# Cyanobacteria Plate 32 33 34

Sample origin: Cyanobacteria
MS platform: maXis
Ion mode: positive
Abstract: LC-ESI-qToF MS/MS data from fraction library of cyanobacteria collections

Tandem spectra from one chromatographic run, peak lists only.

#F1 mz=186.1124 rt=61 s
116.9836 ... 0.148; 123.9917 ... 0.200; 124.9915 ... 0.367; 125.9898 ... 0.262; 136.9212 ... 0.187; 137.9269 ... 0.177; 139.9240 ... 0.169; 144.9886 ... 0.370; 145.9876 ... 0.367; 147.9847 ... 0.149; 151.9436 ... 0.150; 153.9602 ... 0.829; 154.9936 ... 1.000; 155.9554 ... 0.429; 155.9909 ... 0.342; 156.9887 ... 0.228; 167.9403 ... 0.302; 169.9324 ... 0.215

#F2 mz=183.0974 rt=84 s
97.9623 ... 0.065; 102.9988 ... 0.059; 114.9852 ... 0.344; 116.9083 ... 0.158; 123.9907 ... 0.695; 124.9908 ... 0.118; 134.9201 ... 0.338; 143.9899 ... 0.056; 144.9882 ... 1.000; 145.9866 ... 0.115; 150.9498 ... 0.171; 153.9932 ... 0.171; 154.9946 ... 0.099; 165.9601 ... 0.070; 167.9541 ... 0.175; 168.9623 ... 0.151

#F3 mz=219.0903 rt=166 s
100.9917 ... 0.069; 131.0390 ... 0.085; 140.0518 ... 0.054; 145.0145 ... 0.127; 145.0644 ... 0.049; 147.0327 ... 0.051; 149.0570 ... 0.049; 154.0753 ... 0.148; 157.0543 ... 0.069; 158.0601 ... 0.047; 163.0273 ... 0.087; 175.0629 ... 0.077; 182.1058 ... 1.000; 201.0788 ... 0.062; 217.1084 ... 0.060; 219.0918 ... 0.175

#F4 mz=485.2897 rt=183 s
158.0795 ... 0.283; 213.1655 ... 0.224; 225.1596 ... 0.131; 227.1464 ... 0.174; 227.1846 ... 0.153; 239.1800 ... 0.131; 263.1784 ... 0.139; 319.2396 ... 0.207; 337.2519 ... 0.503; 412.2826 ... 0.730; 413.2836 ... 0.186; 430.2954 ... 1.000; 431.3026 ... 0.140; 448.3057 ... 0.699; 449.3073 ... 0.167; 466.3142 ... 0.855; 467.3182 ... 0.560; 470.2893 ... 0.145

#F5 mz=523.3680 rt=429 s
273.1798 ... 1.000; 274.1832 ... 0.197; 437.2202 ... 0.029; 523.3719 ... 0.516

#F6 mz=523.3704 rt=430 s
273.1806 ... 1.000; 274.1829 ... 0.247; 274.2226 ... 0.037; 291.1905 ... 0.044; 295.1708 ... 0.026; 437.2306 ... 0.034; 523.3712 ... 0.439

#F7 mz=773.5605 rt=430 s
273.1136 ... 0.041; 273.1802 ... 1.000; 274.1822 ... 0.175; 275.1848 ... 0.056; 523.3715 ... 0.115; 524.3708 ... 0.033; 773.5603 ... 0.401

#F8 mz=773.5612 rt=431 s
273.1797 ... 1.000; 273.2422 ... 0.051; 274.1836 ... 0.223; 523.3724 ... 0.068; 773.5601 ... 0.436
